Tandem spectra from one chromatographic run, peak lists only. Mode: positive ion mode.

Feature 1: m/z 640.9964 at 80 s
M/Z	131.9547	225.0501	246.9243	249.9648	250.9302	254.9423	277.9651	284.8585	310.9316	329.0250	435.8953	455.0969	527.4714	540.0115	541.9490	562.0121	563.0179	602.0250	603.0140	639.0205	641.0029
Intensity	0.16	0.19	0.12	0.14	0.17	0.19	0.32	0.16	0.15	0.19	0.15	0.17	0.17	0.15	0.11	0.16	0.16	0.19	0.14	0.15	1.00

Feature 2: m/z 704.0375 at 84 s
M/Z	214.9079	215.0635	223.0036	232.8747	248.9524	358.8274	391.9687	392.8914	399.9978	419.0137	431.9270	432.9921	445.1200	448.0903	468.9300	483.4687	488.9153	507.0182	509.9668	516.6027	538.0038	583.2208	602.0420	616.3735	622.0225	636.7167	644.0120	645.0178
Intensity	0.04	0.05	0.04	0.04	0.05	0.05	0.04	0.04	0.04	0.08	0.04	0.04	0.04	0.04	0.05	0.04	0.04	0.05	0.05	0.07	0.06	0.04	0.04	0.04	0.08	0.05	1.00	0.15

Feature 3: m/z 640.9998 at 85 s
M/Z	120.9758	133.0297	200.0128	246.9169	254.9174	255.0055	275.1126	288.9174	295.0410	310.9388	310.9922	323.0306	349.0697	386.9611	390.2965	392.1508	415.0019	428.9005	487.0048	518.0013	538.0148	555.0386	562.0156	594.9623	602.0287	622.0306	637.9778	641.0077
Intensity	0.16	0.13	0.29	0.15	0.25	0.17	0.18	0.17	0.17	0.15	0.14	0.17	0.15	0.22	0.17	0.21	0.23	0.17	0.21	0.35	0.14	0.21	0.17	0.19	0.47	0.39	0.19	1.00

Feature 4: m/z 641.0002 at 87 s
M/Z	181.9417	248.9792	295.9540	338.8925	354.0067	412.8041	446.8627	446.9781	460.1142	501.9868	539.9949	546.8138	551.6863	570.7813	574.9286	582.0051	602.0217	603.0104	622.0508	633.3021	634.1348
Intensity	0.59	0.62	0.43	0.76	0.54	0.65	0.62	0.59	0.86	0.46	0.54	0.51	0.59	0.65	0.59	0.49	0.43	0.43	1.00	0.46	0.62

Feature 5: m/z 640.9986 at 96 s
M/Z	111.0781	248.9706	269.9352	338.0581	351.9710	365.0211	369.1078	379.8589	512.9417	528.0467	555.8984	559.7301	562.0079	578.9590	582.9919	602.0223	602.9985	603.0401	622.0680	637.9560	641.0039
Intensity	0.07	0.05	0.06	0.06	0.06	0.06	0.05	0.07	0.06	0.06	0.05	0.06	0.05	0.07	0.05	0.15	0.08	0.09	0.08	0.07	1.00

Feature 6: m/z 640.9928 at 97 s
M/Z	206.0775	256.9340	272.9377	290.9180	327.9962	348.9211	352.9110	356.0354	357.9993	365.9030	372.0240	413.1003	441.9391	452.5328	491.5578	498.8307	517.1152	563.0226	582.0265	583.0037	598.9605	602.0262	603.0246	622.0072
Intensity	0.49	0.46	0.54	0.41	0.61	0.41	0.59	0.93	0.54	0.80	1.00	0.54	0.61	0.78	0.41	0.46	0.59	0.44	0.61	0.39	0.59	0.83	0.46	0.56

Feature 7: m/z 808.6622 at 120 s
M/Z	185.0845	211.0522	237.0310	259.0569	286.0762	295.0393	303.0137	306.0871	361.0862	379.0717	403.0830	430.9762	440.4990	441.1936	466.0361	470.5633	472.9634	495.1340	498.1477	498.6537	501.1608	517.1215	532.9197	544.0200	644.0048	675.0884	680.1329	691.0065
Intensity	0.16	0.09	0.09	0.07	0.12	0.09	0.08	0.07	0.07	0.11	0.12	0.07	0.09	0.07	0.07	0.07	0.07	0.07	1.00	0.40	0.07	0.27	0.09	0.07	0.09	0.08	0.10	0.07

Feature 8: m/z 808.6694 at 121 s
M/Z	166.9814	185.0420	185.0803	186.0799	268.0677	279.0809	313.0617	351.1001	366.1184	440.2920	446.1190	462.0335	483.1919	485.9536	488.4846	498.1500	499.1564	500.0954	500.1583	501.1545	503.6795	595.1957	623.0435	644.0114	646.0189	669.3323	697.6279	766.1784
Intensity	0.06	0.16	0.19	0.09	0.13	0.08	0.06	0.08	0.07	0.08	0.06	0.06	0.08	0.08	0.07	1.00	0.10	0.08	0.06	0.17	0.06	0.06	0.07	0.23	0.08	0.07	0.06	0.08

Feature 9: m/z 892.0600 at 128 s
M/Z	156.0070	157.0117	163.0044	271.0302	271.0677	272.0270	273.0322	274.0397	393.9697	418.4729	429.9980	455.9466	475.9943	477.9844	535.9421	540.0139	584.9618	622.0297	622.0892	623.0367
Intensity	0.10	0.05	0.03	0.36	0.03	0.05	0.11	0.03	0.06	0.03	0.04	0.04	0.05	0.03	0.03	0.05	0.03	1.00	0.03	0.16

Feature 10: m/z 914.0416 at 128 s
M/Z	233.1283	293.0137	294.0169	295.0208	297.0056	325.0515	346.9094	381.2184	403.4549	444.4393	485.8522	487.9749	500.4810	503.9094	504.0666	520.9041	540.0394	542.9751	552.5814	561.1552	572.9534	626.9134	644.0183	644.2529	686.4925	726.3354	749.9426	764.3756
Intensity	0.09	1.00	0.07	0.17	0.06	0.06	0.06	0.06	0.07	0.07	0.07	0.07	0.07	0.06	0.10	0.07	0.09	0.06	0.07	0.08	0.09	0.09	0.11	0.07	0.07	0.06	0.06	0.06

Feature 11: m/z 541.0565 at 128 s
M/Z	86.1057	156.0101	158.0090	166.9644	223.0662	238.0414	250.9683	253.9894	271.0323	272.0335	273.0230	293.0231	298.9593	346.0027	364.0100	369.9850	371.9875	428.8659	443.1453	454.9725	484.2722	510.0414	521.1453
Intensity	0.07	0.86	0.07	0.05	0.05	0.05	0.06	0.13	1.00	0.17	0.17	0.05	0.06	0.06	0.04	0.06	0.07	0.06	0.05	0.06	0.05	0.05	0.04

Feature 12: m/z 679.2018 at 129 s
M/Z	267.1470	271.0315	273.9789	277.2053	278.9540	293.0212	311.0019	314.0829	329.0047	344.1222	348.0942	349.8704	363.0097	394.0191	408.2028	409.1853	410.1841	411.1844	411.2115	448.4945	452.1675	504.9792	524.9182	538.9158	543.0485	545.2058	561.3190	586.2470
Intensity	0.10	0.13	0.12	0.08	0.11	0.10	0.08	0.11	0.08	0.08	0.08	0.08	0.14	0.07	0.08	1.00	0.23	0.08	0.11	0.10	0.08	0.08	0.08	0.09	0.10	0.10	0.08	0.09

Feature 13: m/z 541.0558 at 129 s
M/Z	108.0401	116.0101	143.0016	156.0094	158.0093	190.9770	269.1402	271.0306	272.0235	274.0372	283.1541	304.9973	327.0774	334.9712	442.0713	445.4503	470.7461	475.0042
Intensity	0.06	0.05	0.03	0.49	0.03	0.04	0.04	1.00	0.11	0.05	0.04	0.04	0.03	0.04	0.03	0.06	0.04	0.03

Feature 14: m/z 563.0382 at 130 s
M/Z	271.0283	293.0134	294.0231	295.0118	311.0272
Intensity	0.09	1.00	0.13	0.09	0.11

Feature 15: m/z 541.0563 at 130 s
M/Z	108.0440	116.0733	156.0112	157.0158	267.1205	269.1305	271.0320	271.0995	272.0315	273.0265	293.0122	351.9269	446.7230	496.1349	501.0714
Intensity	0.05	0.04	0.65	0.09	0.05	0.03	1.00	0.05	0.13	0.06	0.03	0.05	0.05	0.04	0.03

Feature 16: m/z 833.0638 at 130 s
M/Z	271.0229	276.1678	293.0132	294.0161	295.0091	305.9143	311.0251	344.9970	351.2143	424.9773	541.6941	563.0414	565.0417	571.1958	597.0228	644.2855	677.2460
Intensity	0.05	0.03	1.00	0.10	0.15	0.03	0.07	0.04	0.03	0.03	0.03	0.14	0.03	0.03	0.06	0.03	0.04

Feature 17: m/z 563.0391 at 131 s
M/Z	271.0303	293.0131	293.1388	294.0179	295.0114	311.0226
Intensity	0.03	1.00	0.03	0.14	0.13	0.04

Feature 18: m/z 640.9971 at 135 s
M/Z	159.0029	251.1179	267.0536	270.9809	288.9890	331.9570	332.9359	333.0549	352.1194	357.8077	358.4233	358.8625	362.9517	373.7674	418.0684	440.8456	502.5757	541.1369	550.9886	561.9913	573.1013	582.0367	583.9568	596.6506	602.0320	603.0587	622.0199	641.0020
Intensity	0.34	0.54	0.52	0.45	0.39	0.36	0.39	0.34	0.39	0.43	0.52	0.34	0.48	0.34	0.59	0.34	0.59	0.54	0.48	0.36	0.41	0.84	0.39	0.39	0.54	0.38	0.45	1.00

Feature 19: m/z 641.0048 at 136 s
M/Z	127.0409	177.1146	190.1076	242.9226	278.0790	312.9294	314.1222	315.0298	321.0271	328.0042	339.0736	345.2280	349.1656	358.0656	391.0485	397.9212	415.4424	427.0378	477.0525	538.0117	562.0199	581.3569	583.0311	601.9818	602.0360	622.0255	637.9789	640.9999
Intensity	0.27	0.15	0.16	0.13	0.12	0.12	0.21	0.19	0.21	0.13	0.19	0.15	0.16	0.13	0.21	0.16	0.16	0.18	0.17	0.13	0.14	0.19	0.16	0.22	0.46	0.19	0.16	1.00

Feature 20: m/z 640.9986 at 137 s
M/Z	133.0473	163.9214	183.9516	244.9280	244.9556	253.9941	260.0933	276.9858	286.9396	289.0128	289.9427	301.8938	316.1033	333.8577	432.5233	449.9262	455.9759	491.9440	497.1677	498.0435	516.3728	517.9925	553.9644	562.0114	579.0494	582.0143	602.0233	641.0057
Intensity	0.07	0.09	0.07	0.08	0.13	0.07	0.09	0.12	0.07	0.07	0.07	0.09	0.12	0.06	0.10	0.09	0.06	0.06	0.06	0.10	0.07	0.08	0.07	0.06	0.09	0.07	0.25	1.00

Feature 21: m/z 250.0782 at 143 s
M/Z	87.0446	97.0264	98.9790	107.0449	117.9893	127.0340	128.9709	128.9908	133.0492	137.0266	147.0279	160.9717	162.9916	183.0042	184.0572	185.0373	193.0610	194.0589	200.9967	202.0656	209.0078	209.1346	222.0632	223.0799	237.0224	239.0632	247.0785	250.0784
Intensity	0.20	0.14	0.13	0.15	0.06	0.08	0.11	0.06	0.29	0.15	0.07	0.07	0.07	0.15	0.28	0.20	1.00	0.11	0.09	0.21	0.08	0.07	0.07	0.11	0.16	0.08	0.10	1.00

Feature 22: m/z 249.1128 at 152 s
M/Z	125.0980	128.0542	129.0287	129.0691	131.0469	132.0232	145.0641	158.0734	169.0640	170.9985	172.0808	187.0723	188.0849	188.9040	194.7766	203.0694	207.0609	212.9818	216.0329	219.1072	231.0988	233.1227	249.1143
Intensity	0.06	0.06	0.07	0.10	0.09	0.08	0.05	0.05	0.07	0.07	0.05	0.07	0.08	0.06	0.06	0.07	0.05	0.07	0.06	0.07	0.06	0.09	1.00

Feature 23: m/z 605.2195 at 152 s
M/Z	150.9702	265.1990	271.0794	315.1705	335.9404	336.0271	350.9297	378.0452	399.0121	409.0630	413.2047	421.9466	439.0150	441.0704	445.9043	452.2711	454.4563	468.9698	481.2654	519.2431	528.5797	531.1240	558.0209	578.9234	589.1523	590.1811	591.2307	605.2234
Intensity	0.08	0.08	0.06	0.08	0.07	0.06	0.07	0.06	0.13	0.08	0.07	0.07	0.09	0.07	0.06	0.06	0.11	0.08	0.07	0.06	0.06	0.07	0.06	0.07	0.08	0.11	0.10	1.00

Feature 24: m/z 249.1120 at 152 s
M/Z	85.0635	99.0413	129.0673	130.0775	131.0844	138.9339	142.0734	148.0497	156.0619	159.0609	163.0277	167.0508	170.0834	171.0775	175.0316	187.0566	187.0748	189.0575	189.0912	191.0690	204.0775	209.0225	211.0050	221.1197	229.0056	231.0965	249.1156
Intensity	0.07	0.05	0.10	0.04	0.05	0.06	0.08	0.06	0.08	0.04	0.08	0.07	0.06	0.06	0.05	0.06	0.13	0.05	0.06	0.07	0.05	0.05	0.05	0.06	0.11	0.17	1.00

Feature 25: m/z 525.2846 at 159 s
M/Z	87.0458	169.0433	180.0471	181.0448	190.0103	191.0859	238.0620	246.9226	258.0829	283.1498	285.0929	311.9763	323.1212	339.0807	355.2223	357.0144	396.9314	410.0380	422.0404	450.1547	463.9445	467.2713	472.7226	486.1351	504.2735	509.5029	523.2660	525.2871
Intensity	0.02	0.02	0.02	0.04	0.03	0.03	0.02	0.02	0.02	0.04	0.02	0.02	0.02	0.02	0.02	0.02	0.02	0.02	0.02	0.02	0.02	0.02	0.02	0.02	0.02	0.02	0.02	1.00

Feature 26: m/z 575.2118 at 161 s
M/Z	86.0943	127.0816	129.1024	131.0027	136.0683	164.9811	187.0785	195.0341	202.9995	209.0888	232.9723	233.0890	259.8809	270.1020	279.1289	288.9926	293.1728	314.9047	316.9771	377.0585	417.1440	446.0244	505.1335	545.1191	549.1614	560.1843	563.1404	575.2053
Intensity	0.09	0.06	0.09	0.08	0.07	0.07	0.07	0.07	0.08	0.10	0.08	0.08	0.06	0.10	0.09	0.06	0.07	0.06	0.06	0.07	0.07	0.10	0.06	0.06	0.09	0.13	0.07	1.00

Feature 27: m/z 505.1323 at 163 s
M/Z	121.0985	123.0722	133.1018	149.1304	152.0010	165.0895	181.0549	191.1442	209.1541	210.1550	227.0735	233.0866	234.0063	329.0620	331.1444	333.1104	352.0437	372.0832	421.0474	426.1172	429.0777	445.0870	459.1148	473.1834	481.3909	485.1951	502.1142	505.1366
Intensity	0.05	0.07	0.18	0.15	0.06	0.07	0.05	0.22	0.36	0.05	0.11	0.07	0.07	0.05	0.05	0.06	0.08	0.07	0.06	0.06	0.07	0.07	0.07	0.06	0.08	0.09	0.06	1.00

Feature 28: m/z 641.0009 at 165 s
M/Z	224.8590	248.9781	252.0937	256.1028	263.1015	273.1066	281.1734	321.0290	321.1082	323.0428	345.2294	357.1230	367.1519	382.8996	392.7014	405.1242	406.8667	443.0833	459.2137	493.0994	503.1475	507.8740	571.9818	580.1267	590.9676	602.0159	638.7312	641.0080
Intensity	0.17	0.36	0.20	0.14	0.21	0.19	0.12	0.14	0.17	0.13	0.13	0.15	0.13	0.13	0.16	0.13	0.15	0.13	0.23	0.22	0.17	0.17	0.16	0.15	0.17	0.42	0.15	1.00

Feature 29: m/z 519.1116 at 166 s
M/Z	174.0620	177.0448	177.1117	181.0542	205.0473	248.0822	267.1687	270.1573	297.1178	307.0819	327.0135	328.8795	338.0224	340.0742	350.9847	414.0803	422.9644	428.1261	434.0030	460.6892	470.8523	480.9064	483.0299	487.2014	491.5621	498.9718	501.0935	519.1143
Intensity	0.12	0.08	0.09	0.07	0.08	0.09	0.07	0.07	0.08	0.06	0.07	0.07	0.09	0.13	0.08	0.10	0.08	0.08	0.10	0.08	0.06	0.09	0.08	0.06	0.14	0.09	0.08	1.00

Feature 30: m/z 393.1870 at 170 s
M/Z	95.0509	130.0641	157.0929	185.9484	195.0851	235.1182	265.0254	285.0630	296.9171	326.9174	327.9936	329.8795	334.1634	346.0785	347.1400	355.1479	368.9658	375.0014	391.2315	393.1846
Intensity	0.05	0.03	0.05	0.05	0.11	0.05	0.06	0.06	0.03	0.05	0.04	0.07	0.06	0.07	0.04	0.04	0.05	0.04	0.04	1.00

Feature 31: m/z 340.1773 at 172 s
M/Z	79.0110	89.0580	130.9179	140.0451	163.0755	191.0369	219.0951	233.0815	243.0697	258.0941	301.0435	313.1077	315.0194	322.1754	337.1306	340.1753
Intensity	0.07	0.11	0.08	0.10	0.10	0.08	0.08	0.07	0.10	0.08	0.10	0.10	0.07	0.08	0.09	1.00

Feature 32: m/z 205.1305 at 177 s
M/Z	119.0464	134.9869	138.0664	139.0104	143.0005	144.9739	145.0548	159.0438	162.9990	163.0609	168.1560	172.0485	173.0546	178.1203	181.0148	189.1133	190.0589	193.0435	203.0459	205.1278
Intensity	0.06	0.08	0.09	0.08	0.08	0.06	0.08	0.06	0.11	0.05	0.08	0.08	0.16	0.09	0.06	0.10	0.12	0.08	0.09	1.00

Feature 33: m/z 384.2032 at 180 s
M/Z	133.0635	151.0763	163.0255	169.0169	183.0938	183.1478	185.0469	202.1302	209.0749	234.9819	242.9328	250.0872	251.0907	263.0833	267.0842	301.1169	309.0889	318.8928	326.1970	346.1719	349.2811	364.0062	367.2034	382.1972	384.2079
Intensity	0.04	0.05	0.04	0.06	0.05	0.07	0.05	0.04	0.07	0.05	0.06	0.07	0.06	0.06	0.04	0.06	0.05	0.07	0.04	0.04	0.05	0.04	0.05	0.05	1.00

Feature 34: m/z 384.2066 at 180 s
M/Z	89.0565	127.0338	127.0772	128.9872	142.1207	170.9249	183.1478	201.9227	204.1037	205.1328	209.0293	214.0261	221.1394	247.9188	283.1024	291.9392	304.0583	326.0284	330.1770	339.0377	344.9188	351.0001	365.1955	381.7078	382.1959	384.2046
Intensity	0.05	0.07	0.04	0.05	0.04	0.04	0.04	0.05	0.04	0.07	0.04	0.07	0.04	0.08	0.04	0.06	0.04	0.04	0.05	0.05	0.04	0.07	0.05	0.10	0.05	1.00

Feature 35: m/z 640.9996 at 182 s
M/Z	157.0716	181.1198	205.9943	246.9161	293.9876	310.1951	318.9803	332.9763	339.1059	369.2001	373.9688	391.0296	411.9805	416.8438	431.1531	432.9999	459.0947	476.2328	483.1734	503.9666	509.0246	523.2282	529.2098	561.9996	578.2192	602.0231	603.0184	641.0004
Intensity	0.49	0.56	0.66	0.51	0.46	0.54	0.73	0.90	0.56	0.56	0.51	0.46	0.46	0.71	0.56	0.61	0.49	0.46	0.66	0.54	0.76	0.56	0.56	0.56	0.56	0.90	1.00	0.80

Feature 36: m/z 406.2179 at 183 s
M/Z	90.0612	134.9738	154.0857	176.0245	186.0186	191.0768	191.1016	192.9998	205.0347	207.0174	221.1449	223.0440	233.0741	267.1262	286.0923	290.0879	306.1592	312.2358	340.1627	341.2325	345.0360	371.0818	373.2121	381.0609	381.6887	403.7158	404.2206	406.2174
Intensity	0.03	0.03	0.04	0.04	0.03	0.03	0.04	0.04	0.04	0.03	0.03	0.04	0.03	0.04	0.03	0.04	0.06	0.03	0.03	0.04	0.03	0.03	0.03	0.04	0.04	0.03	0.05	1.00

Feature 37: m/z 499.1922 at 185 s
M/Z	84.0833	139.0372	170.0290	177.0027	177.1121	185.0487	205.0131	212.0159	219.0598	225.1046	233.1095	252.8817	261.0522	267.1027	288.0884	317.1547	341.0496	344.9876	360.1133	390.9633	413.1321	420.1091	433.9983	464.5040	466.9570	496.1794	497.1850	499.1891
Intensity	0.07	0.05	0.04	0.05	0.07	0.06	0.04	0.04	0.05	0.04	0.05	0.06	0.05	0.06	0.04	0.04	0.05	0.07	0.04	0.04	0.05	0.05	0.04	0.04	0.06	0.10	0.04	1.00

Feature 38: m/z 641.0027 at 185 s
M/Z	162.0033	166.9350	214.0405	229.0776	242.9968	260.0035	287.0881	367.9176	373.1204	374.3583	380.1250	404.4182	440.8958	459.5098	460.0938	510.9492	537.5573	539.3375	540.0028	551.4926	565.9849	567.1956	582.0267	601.9796	602.0327	622.0248	622.2915	641.0025
Intensity	0.12	0.13	0.11	0.10	0.10	0.08	0.08	0.10	0.13	0.12	0.09	0.09	0.12	0.14	0.08	0.10	0.08	0.09	0.09	0.16	0.10	0.08	0.18	0.08	0.31	0.38	0.12	1.00

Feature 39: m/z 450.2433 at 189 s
M/Z	135.0508	144.0773	147.1133	155.0977	166.0952	187.1140	232.1328	274.1396	277.0604	286.0551	300.1491	307.1063	311.9504	353.2048	368.1266	386.8515	391.1355	400.4701	403.3612	405.7233	411.0424	412.2040	419.2782	431.1042	447.2857	447.7366	448.7323	450.2405
Intensity	0.04	0.05	0.04	0.05	0.05	0.04	0.06	0.04	0.05	0.05	0.04	0.05	0.04	0.05	0.05	0.04	0.06	0.05	0.13	0.04	0.05	0.05	0.04	0.04	0.05	0.11	0.04	1.00

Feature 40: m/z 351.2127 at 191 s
M/Z	100.9864	117.0770	120.9862	183.1027	223.9117	225.0420	229.9133	233.1211	235.0425	246.9942	290.0502	293.1326	296.2000	298.9854	303.0938	303.1551	308.1968	320.9583	327.0240	329.9604	331.1360	333.9987	338.9841	341.1090	346.9849	349.1042	349.1907	351.2110
Intensity	0.07	0.09	0.06	0.09	0.06	0.06	0.05	0.07	0.07	0.05	0.07	0.06	0.12	0.10	0.05	0.06	0.06	0.06	0.08	0.06	0.06	0.09	0.11	0.13	0.05	0.09	0.23	1.00

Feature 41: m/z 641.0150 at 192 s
M/Z	184.9680	203.0534	212.9039	227.0283	248.1399	249.0284	260.0857	274.0906	288.0932	302.9737	311.9375	365.3911	371.1770	399.9733	406.0585	412.0199	429.1371	501.0532	506.9844	521.9581	532.9186	551.5268	582.0057	602.0128	602.9589	622.0358	625.2092	639.2451
Intensity	0.25	0.34	0.27	0.39	0.25	0.34	0.24	0.34	0.27	0.24	0.26	0.42	0.27	0.49	0.27	0.38	0.25	0.26	0.31	0.43	0.28	0.29	0.31	1.00	0.33	0.38	0.35	0.28

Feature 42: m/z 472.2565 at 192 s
M/Z	86.0680	89.0543	107.0673	135.0781	144.0748	149.0580	166.0882	182.9707	204.0094	230.0596	237.0993	264.9427	266.9409	294.0382	330.9138	344.1918	352.6837	372.4509	413.1682	420.1526	431.3134	440.1662	441.4993	447.1903	450.4812	461.2690	469.7482	472.2574
Intensity	0.04	0.08	0.07	0.03	0.05	0.03	0.05	0.04	0.04	0.04	0.04	0.04	0.03	0.06	0.04	0.04	0.05	0.04	0.05	0.04	0.03	0.04	0.03	0.04	0.04	0.05	0.06	1.00

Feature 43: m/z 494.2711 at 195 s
M/Z	144.0728	151.0688	165.0253	166.0896	184.0777	204.9292	207.0550	210.1142	218.0356	238.9897	242.0149	248.9981	254.1371	262.0661	276.1617	304.1084	330.0602	339.0835	352.0269	371.0151	426.0307	437.1755	439.7576	449.0135	452.0857	453.2569	469.1281	494.2671
Intensity	0.06	0.05	0.06	0.12	0.05	0.05	0.06	0.05	0.07	0.07	0.07	0.07	0.05	0.06	0.15	0.05	0.08	0.05	0.06	0.05	0.08	0.07	0.05	0.05	0.05	0.05	0.06	1.00

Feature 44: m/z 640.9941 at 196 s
M/Z	175.0035	209.0858	227.0595	240.2938	243.0633	254.9265	263.9628	264.9013	278.9517	310.9443	333.9543	338.1069	351.1830	372.9706	397.0810	420.9532	443.0040	443.0410	484.9848	488.8364	501.5787	507.0750	554.0157	588.5733	595.8034	602.9863	622.0233	641.0034
Intensity	0.28	0.16	0.20	0.17	0.19	0.16	0.16	0.19	0.17	0.17	0.20	0.17	0.15	0.16	0.19	0.16	0.25	0.20	0.16	0.15	0.20	0.15	0.17	0.25	0.15	0.17	0.38	1.00

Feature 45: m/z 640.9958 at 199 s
M/Z	151.0394	201.9718	277.0285	279.0154	288.9302	289.9338	297.2088	319.0310	331.9488	336.9732	338.1047	340.0092	353.9545	355.0215	369.3195	373.9703	395.2434	430.1543	462.1845	488.8629	510.9847	531.0453	540.0054	561.1255	562.0132	602.0219	619.9553	640.9980
Intensity	0.16	0.13	0.14	0.15	0.12	0.36	0.21	0.15	0.12	0.14	0.19	0.23	0.15	0.19	0.13	0.14	0.18	0.15	0.18	0.13	0.17	0.14	0.24	0.16	0.16	0.27	0.23	1.00

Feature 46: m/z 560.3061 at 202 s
M/Z	181.0568	188.9630	272.0898	276.1504	306.0115	319.2204	338.9579	359.0417	367.1793	372.9266	376.0858	380.0575	411.0215	455.9835	458.9119	486.1217	528.5228	531.0703	540.1783	549.3196	550.0889	557.0308	557.3052	557.5336	557.8115	558.3347	558.4737	560.3144
Intensity	0.06	0.06	0.10	0.06	0.08	0.09	0.07	0.06	0.07	0.06	0.06	0.07	0.07	0.07	0.06	0.08	0.06	0.08	0.06	0.07	0.08	0.08	0.19	0.11	0.07	0.11	0.08	1.00

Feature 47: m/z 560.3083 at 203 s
M/Z	87.0743	89.0607	113.0199	131.0787	133.0854	233.0890	245.1146	261.9482	267.1670	274.9289	302.0966	309.9475	314.8503	327.0828	391.1343	427.1027	427.4096	435.5268	446.0115	450.0154	496.6829	523.0533	523.4667	549.8053	557.7814	557.8220	558.3315	560.3087
Intensity	0.09	0.06	0.09	0.10	0.06	0.07	0.06	0.08	0.07	0.06	0.07	0.06	0.06	0.06	0.10	0.07	0.06	0.07	0.06	0.06	0.10	0.06	0.07	0.09	0.08	0.06	0.09	1.00

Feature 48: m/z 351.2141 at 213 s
M/Z	123.0787	143.1080	149.0946	189.0845	222.9809	228.9721	247.9247	249.2210	257.0046	261.1506	314.1161	315.1882	322.1037	329.0785	340.1388	349.0533	349.2033	351.2162
Intensity	0.08	0.07	0.10	0.06	0.06	0.06	0.06	0.07	0.10	0.08	0.06	0.07	0.11	0.07	0.09	0.09	0.15	1.00

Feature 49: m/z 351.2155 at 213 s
M/Z	145.0997	147.0755	157.1009	202.1069	202.9498	207.0999	222.9366	235.0382	247.9325	249.0938	258.9685	260.0745	265.0799	271.9390	279.1105	281.1874	283.0850	288.9324	301.9699	307.6963	323.0977	331.9489	333.1294	333.1997	334.9650	349.1328	349.1920	351.2136
Intensity	0.04	0.06	0.07	0.06	0.06	0.05	0.06	0.05	0.05	0.06	0.04	0.05	0.04	0.04	0.08	0.04	0.05	0.05	0.04	0.05	0.04	0.05	0.05	0.05	0.04	0.05	0.09	1.00

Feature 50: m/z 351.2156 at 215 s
M/Z	120.9751	121.1000	127.0735	144.0591	173.0578	179.0118	186.9677	210.0812	229.9732	233.0927	247.9297	251.1579	259.9432	265.9295	277.1746	279.9873	284.9771	301.8053	303.0367	315.1166	316.9915	327.1888	328.9974	339.0053	349.0032	349.1625	349.2021	351.2133
Intensity	0.03	0.04	0.05	0.06	0.04	0.05	0.05	0.03	0.04	0.05	0.05	0.04	0.04	0.03	0.03	0.03	0.09	0.03	0.03	0.04	0.03	0.03	0.04	0.08	0.03	0.03	0.12	1.00

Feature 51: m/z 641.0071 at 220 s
M/Z	123.0801	143.1031	249.9020	270.8169	277.0378	312.8925	410.1700	420.9019	423.1125	465.0534	494.5080	501.0067	519.9937	521.0834	538.0298	540.1238	557.4473	575.4490	590.9405	602.0286	605.1143	622.0273	637.2339	638.2134	638.2755	639.2213	639.3929	641.0006
Intensity	0.14	0.13	0.12	0.11	0.13	0.13	0.10	0.13	0.14	0.11	0.11	0.13	0.18	0.11	0.18	0.10	0.10	0.11	0.13	0.28	0.11	0.12	0.22	0.14	0.11	0.13	0.25	1.00
